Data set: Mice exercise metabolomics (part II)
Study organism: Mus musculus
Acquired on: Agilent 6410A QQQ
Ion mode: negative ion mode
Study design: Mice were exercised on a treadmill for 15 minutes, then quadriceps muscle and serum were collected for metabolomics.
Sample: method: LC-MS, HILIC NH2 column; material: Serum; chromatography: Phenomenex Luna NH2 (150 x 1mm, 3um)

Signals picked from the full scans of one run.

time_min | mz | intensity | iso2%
10.64 | 287.915 | 6.7e2 | -
10.66 | 173.959 | 7.1e2 | -
10.67 | 314.905 | 1.1e3 | -
10.67 | 487.275 | 7.3e2 | -
10.69 | 347.093 | 1.1e3 | -
10.69 | 209.066 | 7.5e2 | -
10.69 | 487.284 | 6.6e2 | -
10.72 | 327.019 | 1.1e3 | -
10.72 | 326.032 | 8.6e2 | -
10.72 | 230.989 | 7.3e2 | -
10.74 | 262.062 | 6.6e2 | -
10.76 | 325.021 | 2.1e3 | -
10.76 | 287.910 | 8.5e2 | -
10.76 | 235.181 | 7.9e2 | -
10.77 | 257.924 | 9.6e2 | -
10.79 | 161.843 | 1.2e3 | -
10.79 | 256.238 | 1.1e3 | -
10.81 | 312.909 | 1.9e3 | -
10.81 | 997.013 | 1.0e3 | -
10.81 | 180.991 | 9.0e2 | -
10.81 | 211.932 | 7.0e2 | -
10.82 | 195.032 | 9.8e2 | -
10.84 | 347.090 | 8.7e2 | -
10.84 | 180.996 | 7.8e2 | -
10.84 | 332.919 | 7.4e2 | -
10.86 | 314.907 | 1.1e3 | -
10.86 | 227.205 | 9.0e2 | -
10.86 | 196.904 | 7.2e2 | -
10.89 | 234.925 | 1.1e3 | -
10.91 | 334.146 | 7.2e2 | -
10.91 | 257.926 | 6.8e2 | -
10.92 | 176.984 | 9.2e2 | -
10.92 | 208.073 | 9.2e2 | -
10.92 | 288.068 | 9.2e2 | -
10.92 | 389.122 | 6.8e2 | -
10.94 | 331.104 | 1.1e3 | -
10.96 | 150.888 | 8.8e2 | -
10.97 | 263.057 | 1.3e3 | -
10.99 | 341.033 | 8.0e2 | -
11.04 | 263.056 | 1.5e3 | -
11.04 | 115.077 | 1.3e3 | -
11.04 | 234.922 | 1.1e3 | -
11.07 | 174.955 | 1.3e3 | -
11.07 | 250.982 | 1.0e3 | -
11.07 | 235.184 | 8.5e2 | -
11.07 | 251.037 | 7.4e2 | -
11.09 | 168.838 | 9.0e2 | -
11.09 | 388.136 | 7.5e2 | -
11.11 | 152.885 | 6.8e2 | -
11.12 | 233.923 | 1.3e3 | -
11.14 | 250.040 | 9.1e2 | -
11.17 | 180.993 | 8.2e2 | -
11.17 | 304.068 | 6.5e2 | -
11.19 | 209.065 | 7.7e2 | -
11.21 | 164.837 | 9.0e2 | -
11.22 | 330.919 | 1.4e3 | -
11.26 | 234.921 | 1.3e3 | -
11.26 | 288.069 | 9.5e2 | -
11.26 | 173.958 | 7.8e2 | -
11.26 | 330.972 | 7.0e2 | -
11.27 | 214.913 | 8.5e2 | -
11.29 | 152.939 | 7.3e2 | -
11.31 | 501.257 | 6.8e2 | -
11.31 | 177.036 | 6.5e2 | -
11.34 | 230.985 | 9.4e2 | -
11.34 | 208.073 | 7.8e2 | -
11.36 | 347.094 | 8.1e2 | -
11.36 | 327.017 | 8.0e2 | -
11.36 | 174.831 | 6.7e2 | -
11.37 | 235.180 | 9.1e2 | -
11.37 | 132.870 | 8.1e2 | -
11.39 | 232.998 | 7.7e2 | -
11.41 | 314.910 | 6.9e2 | -
11.42 | 255.820 | 7.2e2 | -
11.44 | 983.006 | 9.3e2 | -
11.44 | 334.148 | 7.7e2 | -
11.46 | 154.948 | 2.1e3 | -
11.46 | 326.026 | 8.5e2 | -
11.46 | 180.996 | 6.7e2 | -
11.47 | 92.929 | 1.4e3 | -
11.47 | 136.938 | 7.8e2 | -
11.49 | 212.928 | 7.8e2 | -
11.49 | 705.992 | 6.9e2 | -
11.49 | 225.077 | 6.6e2 | -
11.51 | 199.171 | 1.0e3 | -
11.51 | 288.070 | 9.1e2 | -
11.52 | 233.925 | 1.7e3 | -
11.52 | 271.160 | 1.0e3 | -
11.52 | 287.912 | 9.7e2 | -
11.52 | 176.983 | 9.5e2 | -
11.52 | 250.042 | 9.0e2 | -
11.57 | 115.076 | 1.1e3 | -
11.59 | 172.832 | 1.3e3 | -
11.61 | 176.987 | 8.2e2 | -
11.64 | 115.078 | 1.4e3 | -
11.66 | 211.931 | 7.4e2 | -
11.67 | 174.957 | 1.2e3 | -
11.67 | 336.898 | 1.0e3 | -
11.67 | 276.050 | 1.0e3 | -
11.69 | 327.018 | 9.8e2 | -
11.69 | 164.837 | 9.0e2 | -
11.69 | 250.045 | 7.8e2 | -
11.69 | 150.889 | 7.8e2 | -
11.69 | 241.218 | 6.7e2 | -
11.71 | 212.931 | 6.7e2 | -
11.72 | 287.915 | 8.9e2 | -
11.72 | 211.065 | 6.5e2 | -
11.74 | 330.080 | 1.0e3 | -
11.74 | 159.845 | 1.0e3 | -
11.74 | 230.985 | 6.8e2 | -
11.76 | 143.109 | 1.6e3 | -
11.77 | 336.900 | 1.0e3 | -
11.77 | 334.150 | 8.6e2 | -
11.77 | 234.003 | 7.2e2 | -
11.77 | 635.357 | 7.1e2 | -
11.79 | 94.926 | 8.0e2 | -
11.81 | 263.057 | 1.2e3 | -
11.81 | 880.022 | 9.5e2 | -
11.81 | 132.871 | 7.2e2 | -
11.82 | 272.885 | 6.6e2 | -
11.84 | 263.054 | 1.3e3 | -
11.84 | 256.235 | 1.3e3 | -
11.84 | 341.033 | 8.7e2 | -
11.86 | 250.982 | 1.2e3 | -
11.86 | 135.896 | 7.0e2 | -
11.86 | 152.939 | 6.6e2 | -
11.86 | 180.994 | 6.5e2 | -
11.87 | 116.966 | 9.3e2 | -
11.87 | 347.092 | 8.0e2 | -
11.87 | 332.916 | 6.8e2 | -
11.91 | 176.985 | 8.9e2 | -
11.91 | 268.902 | 8.2e2 | -
11.97 | 327.017 | 1.1e3 | -
11.97 | 388.131 | 9.0e2 | -
11.97 | 284.268 | 6.9e2 | -
11.97 | 153.869 | 6.8e2 | -
11.99 | 168.837 | 1.2e3 | -
12.01 | 174.955 | 1.4e3 | -
12.01 | 176.047 | 1.2e3 | -
12.01 | 174.832 | 7.3e2 | -
12.01 | 503.274 | 6.5e2 | -
12.02 | 136.936 | 1.1e3 | -
12.04 | 195.033 | 1.1e3 | -
12.04 | 288.069 | 1.0e3 | -
12.04 | 341.031 | 8.4e2 | -
12.04 | 195.906 | 6.7e2 | -
12.06 | 276.050 | 1.2e3 | -
12.07 | 317.092 | 8.2e2 | -
12.07 | 132.872 | 7.7e2 | -
12.09 | 170.834 | 1.5e3 | -
12.09 | 331.106 | 1.2e3 | -
12.09 | 173.959 | 8.9e2 | -
12.09 | 176.982 | 8.0e2 | -
12.11 | 250.984 | 1.1e3 | -
12.11 | 227.204 | 8.3e2 | -
12.11 | 332.915 | 6.6e2 | -
12.12 | 330.920 | 1.3e3 | -
12.16 | 234.923 | 2.0e3 | -
12.16 | 233.926 | 1.8e3 | -
12.16 | 136.934 | 9.7e2 | -
12.16 | 180.990 | 6.8e2 | -
12.17 | 501.262 | 7.2e2 | -
12.19 | 174.956 | 1.2e3 | -
12.19 | 214.916 | 9.3e2 | -
12.19 | 292.893 | 7.9e2 | -
12.19 | 268.904 | 6.8e2 | -
12.22 | 161.843 | 1.1e3 | -
12.24 | 312.908 | 1.8e3 | -
12.24 | 250.037 | 1.0e3 | -
12.24 | 193.058 | 9.6e2 | -
12.24 | 364.891 | 9.2e2 | -
12.26 | 171.143 | 1.3e3 | -
12.26 | 330.082 | 1.1e3 | -
12.26 | 195.035 | 1.1e3 | -
12.26 | 164.836 | 9.0e2 | -
12.26 | 316.065 | 8.9e2 | -
12.26 | 235.183 | 8.0e2 | -
12.26 | 130.994 | 7.0e2 | -
12.27 | 705.992 | 7.3e2 | -
12.27 | 255.828 | 6.6e2 | -
12.29 | 159.846 | 1.3e3 | -
12.29 | 276.054 | 1.1e3 | -
12.29 | 135.896 | 6.9e2 | -
12.31 | 289.909 | 7.4e2 | -
12.32 | 172.834 | 1.2e3 | -
12.32 | 503.281 | 8.1e2 | -
12.32 | 329.097 | 6.9e2 | -
12.34 | 136.940 | 8.9e2 | -
12.37 | 347.098 | 7.7e2 | -
12.39 | 317.099 | 6.9e2 | -
12.41 | 331.112 | 1.1e3 | -
12.41 | 209.069 | 8.5e2 | -
12.41 | 334.151 | 7.4e2 | -
12.42 | 212.930 | 7.9e2 | -
12.44 | 256.239 | 1.1e3 | -
12.44 | 347.092 | 9.9e2 | -
12.44 | 257.821 | 8.3e2 | -
12.46 | 250.041 | 7.6e2 | -
12.47 | 136.936 | 1.1e3 | -
12.47 | 364.892 | 1.0e3 | -
